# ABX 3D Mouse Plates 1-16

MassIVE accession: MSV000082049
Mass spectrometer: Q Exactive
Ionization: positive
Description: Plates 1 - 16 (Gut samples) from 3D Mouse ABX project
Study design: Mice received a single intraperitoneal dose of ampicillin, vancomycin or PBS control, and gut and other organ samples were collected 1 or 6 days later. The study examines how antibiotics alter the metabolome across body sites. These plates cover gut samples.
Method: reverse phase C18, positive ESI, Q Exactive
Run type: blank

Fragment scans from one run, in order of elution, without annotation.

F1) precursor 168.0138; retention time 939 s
mz,intensity
90.948,83
95.049,57
105.935,32
105.963,42
108.958,40
116.966,162
123.945,38
129.986,41
130.982,573
140.035,65
144.002,64
144.998,999
145.998,55
159.013,46

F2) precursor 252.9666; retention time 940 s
mz,intensity
197.905,132
198.901,272
210.920,97
211.921,123
212.917,257
216.891,100
216.911,179
225.937,253
226.933,352
230.927,116
238.951,116
239.951,674
240.949,999
244.944,89

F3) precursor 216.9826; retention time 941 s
mz,intensity
84.960,106
113.964,106
116.966,79
121.029,318
123.024,948
128.951,155
130.982,292
144.998,999
146.962,139
159.014,77
188.897,102
188.925,229
202.912,671
206.907,81

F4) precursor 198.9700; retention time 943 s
mz,intensity
74.097,143
105.034,123
116.966,198
121.029,166
130.982,640
143.002,99
144.002,135
144.998,999
154.960,108
159.014,225
185.028,80
186.025,197
188.925,240
195.896,115

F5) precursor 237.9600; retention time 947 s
mz,intensity
192.965,300
195.908,238
196.904,458
206.980,656
208.925,228
209.924,408
210.920,824
222.940,221
222.975,341
223.939,668
224.936,999
224.964,345
228.931,235
237.956,965

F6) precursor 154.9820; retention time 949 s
mz,intensity
63.943,51
72.937,64
80.945,183
90.948,105
113.964,72
115.970,55
116.966,999
118.992,80
130.982,743
131.954,250
142.982,64
144.961,119
144.998,514
154.983,52

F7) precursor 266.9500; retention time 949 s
mz,intensity
196.904,309
210.920,302
214.915,148
223.940,97
224.936,708
228.931,75
238.951,91
239.924,75
242.947,144
244.886,72
251.935,103
252.931,999
252.967,344
254.946,69

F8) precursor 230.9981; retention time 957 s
mz,intensity
84.960,103
116.966,100
130.982,153
144.998,230
159.014,999
167.940,82
188.896,170
202.913,256
203.885,169
205.899,51
206.907,133
216.892,779
216.926,186
220.923,153
